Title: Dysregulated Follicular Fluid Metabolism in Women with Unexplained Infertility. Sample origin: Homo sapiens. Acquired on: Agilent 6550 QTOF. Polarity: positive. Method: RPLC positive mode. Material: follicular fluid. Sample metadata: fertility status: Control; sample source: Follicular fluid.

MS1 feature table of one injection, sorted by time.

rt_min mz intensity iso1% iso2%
11.57 710.6368 1.3e4 45 -
11.57 840.7202 1.3e4 59 87
11.57 595.6449 1.2e4 - -
11.57 383.3271 1.1e4 - -
11.57 738.6560 9.5e3 53 -
11.57 726.6516 8.3e3 43 -
11.57 564.6025 7.4e3 - -
11.57 846.6316 6.8e3 71 -
11.57 802.7527 5.8e3 - -
11.57 724.6252 4.7e3 - -
11.57 866.5350 4.7e3 - -
11.57 864.6406 4.6e3 - -
11.57 862.6250 4.6e3 - -
11.57 872.6488 4.4e3 - -
11.57 698.6272 4.2e3 - -
11.57 736.6434 3.9e3 - -
11.57 831.6854 3.7e3 - -
11.57 892.5465 3.5e3 - -
11.57 890.5363 3.3e3 - -
11.57 467.3698 3.1e3 - -
11.57 840.5180 3.0e3 - -
11.63 778.6874 1.1e4 - -
11.63 764.6699 1.0e4 48 -
11.63 934.7993 8.9e3 60 55
11.63 874.6656 7.8e3 65 -
11.63 752.6730 7.8e3 - -
11.63 932.7858 7.4e3 - -
11.63 640.5825 5.8e3 - -
11.63 682.3575 5.8e3 - -
11.63 956.7852 5.0e3 - -
11.63 775.6432 4.9e3 - -
11.63 670.6247 4.4e3 - -
11.63 642.5950 4.4e3 - -
11.63 638.6486 3.8e3 - -
11.63 578.5822 3.7e3 - -
11.67 918.8068 1.3e4 55 58
11.67 429.3691 1.2e4 - -
11.67 868.7454 8.5e3 55 -
11.67 910.8500 8.2e3 - -
11.67 958.7988 6.9e3 - -
11.67 743.6450 6.5e3 67 -
11.67 960.8135 6.5e3 - -
11.67 467.4051 5.1e3 - -
11.67 893.6169 4.6e3 - -
11.67 536.4328 4.4e3 - -
11.67 439.3747 4.4e3 - -
11.67 165.0897 4.1e3 - -
11.72 384.0794 1.2e4 - -
11.72 524.5727 1.2e4 34 -
11.72 495.4367 1.2e4 37 -
11.72 547.4673 1.1e4 - -
11.72 942.8037 1.1e4 55 -
11.72 509.4520 1.0e4 - -
11.72 912.8643 9.5e3 59 -
11.72 940.7904 9.3e3 59 -
11.72 535.4674 7.8e3 - -
11.72 944.8185 7.7e3 58 -
11.72 669.5533 6.7e3 - -
11.72 200.0359 5.8e3 - -
11.72 868.8366 5.7e3 - -
11.72 271.1419 5.6e3 - -
11.72 946.8290 5.1e3 - -
11.72 645.5537 3.5e3 - -
11.77 175.1468 1.3e4 - -
11.77 115.0537 1.2e4 - -
11.77 852.6872 1.1e4 - -
11.77 119.0848 1.1e4 - -
11.77 203.1780 1.1e4 - -
11.77 135.1159 9.6e3 - -
11.77 149.1311 9.0e3 - -
11.77 215.1777 8.7e3 - -
11.77 647.5705 8.6e3 49 -
11.77 747.8008 8.4e3 56 -
11.77 229.1933 8.4e3 - -
11.77 273.2558 8.0e3 - -
11.77 217.1934 6.1e3 - -
11.77 133.1002 5.6e3 - -
11.77 128.0612 5.4e3 - -
11.77 219.2093 5.3e3 - -
11.77 247.2404 5.3e3 - -
11.77 117.0693 4.9e3 - -
11.77 159.1156 4.8e3 - -
11.77 245.2248 4.5e3 - -
11.77 632.6280 4.2e3 - -
11.77 365.3174 4.1e3 - -
11.77 288.2856 3.7e3 - -
11.77 271.2402 3.6e3 - -
11.83 259.2399 1.1e4 - -
11.83 287.2712 1.1e4 - -
11.83 189.1623 9.7e3 - -
11.83 948.7962 9.3e3 62 -
11.83 233.2247 8.6e3 - -
11.83 831.7348 8.5e3 - -
11.83 910.7820 6.8e3 66 -
11.83 313.2842 6.6e3 - -
11.83 563.4981 6.3e3 - -
11.83 201.1624 5.5e3 - -
11.83 285.2552 5.4e3 - -
11.83 109.1006 4.5e3 - -
11.83 163.1470 4.3e3 - -
11.87 565.5152 5.6e3 - -
11.87 383.3626 4.1e3 - -
11.87 938.8083 3.8e3 - -
11.87 401.3739 3.0e3 - -
11.92 589.5840 4.5e3 - -
11.92 976.8216 4.2e3 69 -
11.98 594.6493 1.2e4 - -
11.98 775.8324 7.9e3 62 -
11.98 978.8368 6.8e3 59 -
11.98 940.8193 5.6e3 61 -
11.98 397.3792 4.2e3 - -
11.98 943.8360 4.0e3 - -
11.98 263.0796 3.0e3 - -
12.03 744.8236 9.3e3 - -
12.03 944.8528 7.7e3 62 -
12.03 980.8547 6.5e3 - -
12.03 803.8625 5.9e3 58 -
12.03 607.5608 4.4e3 - -
12.03 308.2923 3.9e3 - -
12.03 138.0537 2.7e3 - -
12.09 636.6962 8.7e3 52 -
12.09 982.8675 4.5e3 - -
12.09 482.5247 4.4e3 - -
12.09 895.6291 4.1e3 - -
12.09 303.3032 3.9e3 - -
12.09 355.2815 3.7e3 - -
12.09 232.0740 3.7e3 - -
12.09 235.1669 3.2e3 - -
12.09 385.0822 2.4e3 - -
12.13 948.8874 1.1e4 62 -
12.13 510.5558 1.1e4 - -
12.13 922.8708 1.1e4 51 -
12.13 788.8518 1.0e4 71 -
12.13 432.2351 9.8e3 33 -
12.13 772.8523 7.2e3 - -
12.13 946.8689 7.1e3 65 -
12.13 986.9075 6.4e3 68 -
12.13 430.3750 5.3e3 - -
12.13 285.2952 4.8e3 - -
12.13 984.8855 4.8e3 - -
12.18 950.9026 1.2e4 58 29
12.18 976.9181 1.1e4 69 -
12.18 990.9337 1.1e4 65 -
12.18 988.9200 9.8e3 74 -
12.18 922.9199 9.1e3 - -
12.18 706.7744 7.7e3 - -
12.18 974.9025 6.3e3 - -
12.18 682.6393 5.5e3 - -
12.18 771.8363 5.4e3 - -
12.18 327.2495 2.9e3 - -
12.18 254.2458 2.9e3 - -
12.18 467.4060 2.5e3 - -
12.24 583.2505 1.2e4 - -
12.24 256.2612 9.9e3 - -
12.24 978.9326 9.3e3 62 -
12.24 734.8052 7.8e3 - -
12.24 415.2085 7.6e3 - -
12.24 301.1403 7.3e3 - -
12.24 539.5886 3.7e3 - -
12.24 509.4996 3.6e3 - -
12.24 441.2952 2.9e3 - -
12.31 670.6346 1.1e4 46 -
12.31 531.4033 9.9e3 43 -
12.31 592.4551 9.2e3 44 -
12.31 642.5948 8.4e3 43 -
12.31 600.5149 8.3e3 - -
12.31 776.8541 7.6e3 - -
12.31 447.3433 4.4e3 - -
12.31 607.2476 4.1e3 - -
12.31 749.8248 4.1e3 - -
12.31 250.0843 4.0e3 - -
12.31 523.5586 2.8e3 - -
12.36 713.6434 8.8e3 - -
12.36 312.3234 7.8e3 - -
12.36 336.3233 7.0e3 - -
12.36 366.3698 6.7e3 - -
12.36 675.6708 6.3e3 62 -
12.36 413.2631 4.8e3 - -
12.36 205.0848 3.9e3 - -
12.36 313.2720 3.7e3 - -
12.36 481.5131 3.2e3 - -
12.36 163.0376 3.1e3 - -
12.36 767.6900 2.7e3 - -
12.42 516.4219 1.2e4 37 -
12.42 576.4653 4.2e3 - -
12.42 366.0690 2.7e3 - -
12.48 360.3207 9.7e3 27 -
12.48 640.5818 9.6e3 41 -
12.48 664.5829 6.3e3 - -
12.48 167.0691 5.9e3 - -
12.48 600.5498 5.2e3 - -
12.48 586.5371 3.5e3 - -
12.48 670.5932 3.2e3 - -
12.48 472.4345 2.7e3 - -
12.48 607.3870 2.7e3 - -
12.53 638.5668 6.9e3 47 -
12.53 741.6744 6.3e3 - -
12.53 587.5435 4.6e3 55 -
12.53 531.4966 4.3e3 - -
12.53 365.1029 4.1e3 - -
